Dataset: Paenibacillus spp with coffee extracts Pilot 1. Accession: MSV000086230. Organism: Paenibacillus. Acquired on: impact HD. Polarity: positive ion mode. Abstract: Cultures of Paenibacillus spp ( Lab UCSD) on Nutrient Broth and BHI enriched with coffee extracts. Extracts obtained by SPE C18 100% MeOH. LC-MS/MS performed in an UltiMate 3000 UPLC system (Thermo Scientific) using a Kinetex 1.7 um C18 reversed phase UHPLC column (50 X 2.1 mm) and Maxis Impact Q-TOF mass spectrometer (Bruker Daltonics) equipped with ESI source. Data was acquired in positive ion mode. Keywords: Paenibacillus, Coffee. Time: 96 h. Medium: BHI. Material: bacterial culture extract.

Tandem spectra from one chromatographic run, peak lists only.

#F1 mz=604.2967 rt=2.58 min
strong: 136.044,169.107,197.105,227.082,233.109,261.106,326.158,489.230. medium: 116.036,327.161,360.182,441.228,490.231,604.297.

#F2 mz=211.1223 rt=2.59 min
strong: 70.022,138.096,154.045. medium: 86.057,98.022,183.124,211.122. weak: 110.027,114.056,126.046,137.039,153.038,155.049,155.125.

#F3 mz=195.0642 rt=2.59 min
strong: 138.035. medium: 110.036,123.009,195.064. weak: 70.021,72.894,83.020,98.022,109.004,124.079,132.926,139.039,150.940,154.044.

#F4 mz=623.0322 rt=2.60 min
strong: 540.004,623.031. medium: 393.963,415.965,455.982,475.989,477.985,558.015. weak: 289.928,331.941,351.949,413.969,457.977,541.005.

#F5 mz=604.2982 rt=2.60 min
strong: 136.045,169.106,197.105,227.083,233.109,261.106,326.159. medium: 116.036,229.099,327.163,360.183,489.230,490.233,604.298.

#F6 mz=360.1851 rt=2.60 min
strong: 229.133. medium: 70.022,104.016,292.970. weak: 98.938,120.047,181.072,183.124,201.083,217.112,230.139,256.947,274.963,278.954.

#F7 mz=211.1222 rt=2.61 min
strong: 70.022,98.022,114.056,138.097,154.045,211.122. medium: 72.001,86.056,153.037,155.127,183.124. weak: 110.034,155.050,166.096.

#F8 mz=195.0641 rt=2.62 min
strong: 138.035. medium: 110.036,123.009,195.064. weak: 70.022,72.894,83.020,98.023,109.003,132.926,139.039,150.940,154.045,169.106.

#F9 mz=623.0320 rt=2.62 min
strong: 540.004,623.031. medium: 393.962,455.982,475.989,477.984,558.014. weak: 289.929,331.942,351.951,413.970,415.965,457.979,541.006.

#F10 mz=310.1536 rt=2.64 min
strong: 98.938,147.083,217.111,244.146. medium: 70.022,84.040,104.015,116.952,120.048,129.070,130.054,226.134,287.018,303.110.

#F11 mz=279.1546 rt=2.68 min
strong: 120.047. medium: 98.938. weak: 86.057,91.015,103.017,107.014,116.952,117.036,121.050,134.966,136.044,191.062,204.117,218.088.

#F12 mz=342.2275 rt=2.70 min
strong: 229.134. medium: 70.022. weak: 84.039,86.055,98.021,98.938,110.035,126.020,147.085,183.125,211.120,230.137.

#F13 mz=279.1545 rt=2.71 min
strong: 120.047. medium: 98.937,107.013,116.952,136.045. weak: 86.056,91.016,103.017,117.035,134.965,191.063,204.114,218.087,233.113.

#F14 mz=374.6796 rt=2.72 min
strong: 167.054,244.147. medium: 70.021,129.070,130.053,147.084,185.067,217.112,226.135,233.075. weak: 120.047,245.110,245.150,292.972.

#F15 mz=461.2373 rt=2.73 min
strong: 229.134. medium: 70.021,157.069,205.078. weak: 84.003,98.938,101.034,104.018,113.037,148.983,158.073,183.126,230.138.

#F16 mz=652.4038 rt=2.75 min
strong: 244.110. medium: 169.107. weak: 70.021,147.046,185.140,197.105,213.138,227.083,245.113,310.199,311.202,409.274,440.243,441.244.

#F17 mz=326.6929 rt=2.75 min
strong: 147.047,169.107,185.140,244.111. medium: 70.021,72.038,86.056,130.018,197.106,213.138,227.082. weak: 115.052,183.124,310.198.

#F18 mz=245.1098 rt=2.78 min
strong: 120.047,154.045. medium: 70.021,153.037,172.086. weak: 91.014,98.022,103.018,126.045,131.017,155.048,160.082,217.113,245.109.

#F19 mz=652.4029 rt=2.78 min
strong: 244.111. medium: 147.047,169.106,310.200. weak: 183.124,197.102,213.139,229.135,245.112,296.180,319.087,426.263,440.239,622.031.

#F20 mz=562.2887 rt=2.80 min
strong: 229.134. medium: 185.067. weak: 70.021,104.017,130.055,141.035,157.068,175.082,183.125,203.080,230.138,316.119,360.186.

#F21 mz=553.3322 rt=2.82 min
strong: 229.134. medium: 155.052,183.123,195.051,211.122,212.081,309.130,553.333. weak: 70.021,184.083,230.138,325.175,343.185,383.222.

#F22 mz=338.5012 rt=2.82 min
strong: 110.035. medium: 70.021,84.039,120.048,129.070,130.054,244.148,266.142,292.969. weak: 98.938,116.954,147.082,256.950,313.166.

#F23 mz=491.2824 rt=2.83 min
strong: 136.044,229.134. medium: 70.022,230.137. weak: 137.047,183.125,235.125,236.126,245.110.

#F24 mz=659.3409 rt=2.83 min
strong: 245.095. medium: 217.112. weak: 70.022,171.086,218.116,246.098,268.149,387.229,392.175,415.225,489.231,490.231,560.267.

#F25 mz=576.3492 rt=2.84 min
strong: 183.124,211.122,223.135,251.132. medium: 110.036,178.108,326.195. weak: 116.036,212.127,224.138,229.135,252.136,461.281,576.348.

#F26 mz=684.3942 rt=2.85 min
strong: 230.093,243.116. medium: 215.117,217.097,319.080,356.207. weak: 86.057,155.051,231.096,244.114,254.132,264.086,470.260,681.323.

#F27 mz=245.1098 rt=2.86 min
strong: 120.047,154.045. medium: 70.021,98.022. weak: 91.015,103.017,121.050,126.045,137.039,153.037,155.047,172.085,217.112,245.109.

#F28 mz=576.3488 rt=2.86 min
strong: 183.124,211.122,223.135,251.132. medium: 110.036,178.108,326.195. weak: 116.036,138.035,224.137,229.134,252.136,461.282,576.349.

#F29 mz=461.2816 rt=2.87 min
strong: 110.036,223.135,251.132. medium: 178.109,224.136,245.110,263.120,301.071,319.086,360.183. weak: 70.020,86.057,169.109,283.064.

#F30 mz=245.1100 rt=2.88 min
strong: 120.047,154.045. medium: 70.022,98.022,153.037,172.085. weak: 103.017,111.991,121.050,126.045,137.039,155.048,217.112,245.109.

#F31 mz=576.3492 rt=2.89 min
strong: 183.124,211.122,223.134,251.132. medium: 110.036,178.108,224.138,326.196. weak: 116.036,184.127,229.134,252.136,461.281,576.346.

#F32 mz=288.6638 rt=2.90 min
strong: 110.036,223.135. medium: 70.021,116.036,178.109,251.133. weak: 86.056,95.022,111.037,138.034,179.111,183.123,206.106,224.137.

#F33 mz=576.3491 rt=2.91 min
strong: 183.124,211.122,223.134,251.132. medium: 110.036,178.108,326.195. weak: 116.036,138.036,212.124,224.137,252.135,461.281,576.348.

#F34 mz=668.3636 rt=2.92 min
strong: 229.134. medium: 212.082,230.134,440.243. weak: 70.021,167.055,184.080,201.100,213.085,309.131,326.161,341.168,343.185,437.138.

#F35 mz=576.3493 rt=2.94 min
strong: 183.124,211.122,223.134,251.132. medium: 110.036,116.036,178.109,326.195. weak: 138.035,184.127,224.139,229.135,461.282,576.351.

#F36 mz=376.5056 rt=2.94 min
strong: 229.135. medium: 120.047. weak: 70.022,86.057,130.969,148.983,183.123,216.928,217.113,230.137,252.952,263.121,274.958,292.969.

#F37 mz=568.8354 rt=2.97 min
strong: 230.093. medium: 226.099,468.241. weak: 70.021,129.071,133.029,183.125,198.101,213.065,231.096,339.193,340.194,469.245,553.335.

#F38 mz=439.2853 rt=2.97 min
strong: 183.124,211.122. medium: 116.036. weak: 70.021,86.056,98.023,126.023,184.129,212.126,229.134,230.137,324.214,326.196,439.284.

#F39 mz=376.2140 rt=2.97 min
strong: 120.047,229.134. medium: 70.022,263.122,292.970. weak: 86.057,98.938,130.970,183.123,217.112,230.137,252.955,256.948,274.959.

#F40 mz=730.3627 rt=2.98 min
strong: 244.147,622.028,730.362. medium: 130.969,217.113,245.149,340.119. weak: 129.071,147.083,148.981,166.994,226.134,245.110,488.282.

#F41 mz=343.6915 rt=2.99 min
strong: 70.022,169.082,214.108. medium: 112.052,155.053,157.080,186.111,197.080,217.112,229.135,311.169. weak: 120.047,127.054,154.068.

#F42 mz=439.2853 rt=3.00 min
strong: 183.124,211.122. medium: 86.056,116.036,229.135. weak: 70.022,98.023,120.046,126.022,184.128,212.127,324.215,326.195,439.286.

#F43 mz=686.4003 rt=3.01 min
strong: 686.399. medium: 669.372. weak: 112.052,157.080,169.081,197.080,229.135,413.224,441.218,556.289,573.314,574.316,622.027,670.379.

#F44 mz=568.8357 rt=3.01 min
strong: 231.077. medium: 226.098,230.093,339.192,468.241. weak: 70.022,86.057,129.070,213.065,232.081,243.116,356.209,440.243,469.244.

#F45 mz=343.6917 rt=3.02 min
strong: 70.022,169.082,214.108. medium: 112.052,127.054,155.053,157.080,186.110,197.080,217.112,229.134,311.169. weak: 120.046,142.067.

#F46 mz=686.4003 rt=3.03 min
strong: 686.400. weak: 112.052,155.051,157.079,169.081,197.079,229.134,413.222,441.219,556.288,573.312,574.315,669.373,670.376.

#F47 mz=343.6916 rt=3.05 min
strong: 70.022,169.082,214.109. medium: 112.051,127.054,155.053,157.080,186.110,197.080,217.112,229.134,311.171. weak: 120.047,215.112.

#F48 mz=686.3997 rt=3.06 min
strong: 686.398. medium: 229.134,573.312. weak: 112.051,155.053,157.080,169.081,197.080,413.221,441.224,574.321,622.032,669.376,670.371.

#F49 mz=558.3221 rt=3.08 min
strong: 136.045,217.113,235.124,263.122,360.181. medium: 70.021,183.123,218.115,244.146,245.108,337.212,338.216,361.183,365.206.

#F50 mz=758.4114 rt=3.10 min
strong: 344.170. medium: 217.112,227.082,345.173,588.302. weak: 199.085,229.098,245.109,247.110,268.148,387.229,491.247,589.302,758.410.

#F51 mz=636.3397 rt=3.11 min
strong: 233.108,261.106. medium: 120.047,233.144,234.113,279.118,376.176. weak: 70.021,116.037,136.044,234.147,261.141,262.109,358.203.

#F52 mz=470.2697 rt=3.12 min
strong: 229.134. medium: 70.021,217.111. weak: 127.053,155.052,197.081,230.140,240.139,254.135,313.680,342.191,342.690,410.244,467.274.

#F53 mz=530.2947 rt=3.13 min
strong: 229.134. medium: 127.054,155.053. weak: 70.021,120.047,128.057,156.056,183.124,217.112,230.137,274.139,284.124,302.135,376.214.

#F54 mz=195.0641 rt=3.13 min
strong: 138.035. medium: 110.036,123.009,195.064. weak: 69.000,70.021,83.020,98.022,109.004,132.927,139.038,150.940,154.044.

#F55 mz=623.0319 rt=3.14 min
strong: 540.004,623.032. medium: 393.962,413.970,455.982,475.989,477.984,558.016. weak: 289.928,331.942,351.949,415.966,457.978,541.006.

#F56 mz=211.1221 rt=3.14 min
strong: 70.021,98.022,138.097,154.045,211.122. medium: 72.001,86.057,114.056,153.037,155.047,183.125. weak: 110.034,134.029,194.093.

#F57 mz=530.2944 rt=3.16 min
strong: 229.134. medium: 127.054,155.053. weak: 70.022,120.047,128.057,156.056,183.124,217.113,230.138,274.141,284.124,302.135,376.213.

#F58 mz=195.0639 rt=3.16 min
strong: 138.035. medium: 110.036,123.009,195.064. weak: 69.001,70.022,83.019,98.022,109.004,124.079,132.926,139.038,150.940,154.045.

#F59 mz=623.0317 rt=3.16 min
strong: 540.003,623.031. medium: 393.962,413.969,455.982,475.989,477.985,558.015. weak: 289.929,331.942,351.949,415.965,457.979,541.007.

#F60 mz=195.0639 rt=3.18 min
strong: 138.035. medium: 110.036,123.009,195.064. weak: 69.001,70.021,83.020,98.022,109.003,111.019,132.926,139.037,150.938,154.045.

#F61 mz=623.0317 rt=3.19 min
strong: 540.004,623.032. medium: 393.963,413.968,455.982,475.989,477.983,558.015. weak: 289.928,331.941,351.950,415.965,457.979,541.006.

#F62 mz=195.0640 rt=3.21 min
strong: 138.035. medium: 110.036,123.009,195.064. weak: 69.001,70.021,72.895,83.020,98.023,109.004,132.927,139.039,150.941,154.045.

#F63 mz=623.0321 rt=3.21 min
strong: 540.004,623.032. medium: 393.962,455.981,475.989,477.985,558.015. weak: 289.929,331.942,351.949,413.969,415.965,457.977,541.006.

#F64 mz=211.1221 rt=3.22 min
strong: 70.022,98.022,138.097,154.044. medium: 114.058,183.124,211.122. weak: 72.002,86.055,110.034,137.040,153.036,155.125,194.056.

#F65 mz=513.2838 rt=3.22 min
strong: 245.096. medium: 120.046,171.123,227.081,342.169,427.264,455.260,472.288. weak: 70.022,217.110,246.100,343.173,456.263,486.266.

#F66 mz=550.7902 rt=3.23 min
strong: 230.093. medium: 136.044,155.052,183.125,217.113,235.126,245.110,337.212,365.207. weak: 70.021,133.029,213.064,231.096,252.115.

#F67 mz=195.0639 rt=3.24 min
strong: 138.035. medium: 110.036,123.009,195.063. weak: 70.022,83.020,98.023,109.003,111.020,124.078,132.927,139.038,150.940,154.045.

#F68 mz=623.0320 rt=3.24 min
strong: 540.003,623.032. medium: 393.962,455.981,475.989,477.985,558.015. weak: 289.928,331.941,351.949,413.970,415.965,457.978,541.005.

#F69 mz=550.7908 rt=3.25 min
strong: 136.044,230.094,231.078,337.212. medium: 70.022,155.052,183.125,217.112,235.125,245.109,252.116,263.122,365.211,399.194.

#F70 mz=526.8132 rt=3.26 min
strong: 229.134. weak: 70.022,86.057,155.051,169.106,183.124,230.135,313.679,342.191,376.210,398.737,441.756,442.260,523.335.

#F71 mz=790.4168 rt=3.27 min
strong: 229.134,383.219,790.419. medium: 233.109,261.107,286.161,384.225,408.185,530.296. weak: 120.047,155.054,217.110,245.110,505.241.

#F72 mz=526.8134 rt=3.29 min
strong: 229.134. medium: 70.022. weak: 86.057,155.054,169.105,171.087,183.125,230.138,240.139,313.678,376.209,441.755,442.258,523.334.

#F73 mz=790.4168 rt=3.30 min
strong: 229.135,383.220,790.418. medium: 233.108,261.105,286.162,384.224. weak: 70.021,120.047,136.044,155.053,217.113,530.296,531.299.

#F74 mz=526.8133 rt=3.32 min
strong: 229.135. medium: 230.139. weak: 70.022,86.057,155.054,169.105,171.087,183.122,240.139,313.681,376.208,410.242,441.756,523.336.

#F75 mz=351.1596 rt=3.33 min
strong: 130.033,144.050. medium: 156.052,176.081,186.067. weak: 98.938,131.037,132.048,143.042,158.068,168.055,174.065,177.087,222.092.

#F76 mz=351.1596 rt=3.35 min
strong: 130.033,144.050,176.081. medium: 98.938,132.049,156.053,158.068,174.066,186.067. weak: 120.046,131.035,177.085,220.077,222.090.

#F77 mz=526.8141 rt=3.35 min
strong: 229.134. medium: 70.021,230.138. weak: 110.037,130.969,148.983,155.054,211.121,273.137,333.127,376.209,398.732,410.247,441.760.

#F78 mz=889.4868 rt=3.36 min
strong: 383.220. medium: 229.135,384.223,627.351. weak: 155.053,217.112,245.110,263.122,286.162,360.181,399.194,530.296,628.354,889.487.

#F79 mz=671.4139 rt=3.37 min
strong: 473.270. medium: 376.213,474.274. weak: 120.047,126.022,171.123,195.088,217.112,245.110,279.155,342.169,360.182,377.216,475.275.

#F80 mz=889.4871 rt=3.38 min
strong: 383.220. medium: 229.135,384.222,627.350. weak: 155.053,217.112,245.109,263.122,286.162,360.182,399.194,530.295,628.353,889.487.

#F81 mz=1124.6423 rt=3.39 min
strong: 781.465,926.504. medium: 583.322,782.468,927.513,928.511,1124.648. weak: 342.170,344.170,455.257,472.235,554.329,584.322,653.400.

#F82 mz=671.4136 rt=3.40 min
strong: 473.271. medium: 245.110,376.213,474.274. weak: 120.047,171.123,195.088,199.122,217.111,279.153,342.170,360.181,377.217,475.275.

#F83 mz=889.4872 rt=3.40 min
strong: 383.220. medium: 229.135,384.222,627.348. weak: 155.053,217.112,235.125,245.110,263.122,286.160,360.183,399.195,628.352,889.486.

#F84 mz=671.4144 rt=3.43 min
strong: 473.270. medium: 217.112,376.215,474.274. weak: 120.047,126.024,171.122,195.087,245.111,279.154,342.168,360.184,377.215,475.274.

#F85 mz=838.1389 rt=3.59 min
strong: 245.094. medium: 342.170,583.321,584.324,827.437. weak: 197.105,226.100,246.098,340.152,453.237,455.263,635.351,638.354,653.361.

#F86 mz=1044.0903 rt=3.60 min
strong: 245.095. medium: 583.321,827.435,828.433. weak: 246.097,342.169,373.159,455.267,472.289,584.321,810.408,829.437,926.514,1032.606.

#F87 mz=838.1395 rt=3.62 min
strong: 245.095. medium: 246.100,453.234,455.260,583.322,584.323,653.363. weak: 340.154,342.170,620.339,636.353,644.004,654.358,827.432.

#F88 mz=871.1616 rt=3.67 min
strong: 344.170,583.324. medium: 227.082,584.329,653.365. weak: 199.085,296.178,340.150,342.168,345.174,453.243,455.260,638.344,682.391.

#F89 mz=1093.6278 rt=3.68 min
strong: 344.172. medium: 583.320,926.506,927.509. weak: 227.081,229.100,326.155,345.172,455.263,472.237,584.328,638.345,865.477,928.517.

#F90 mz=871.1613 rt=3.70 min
strong: 344.170. medium: 227.084,583.321,584.326,653.366. weak: 173.102,340.150,345.173,453.246,454.235,455.258,555.326,635.351,682.398.

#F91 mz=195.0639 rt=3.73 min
strong: 138.035. medium: 110.035,123.009,195.064. weak: 69.001,70.022,83.019,98.022,109.004,111.019,132.926,139.039,154.044.
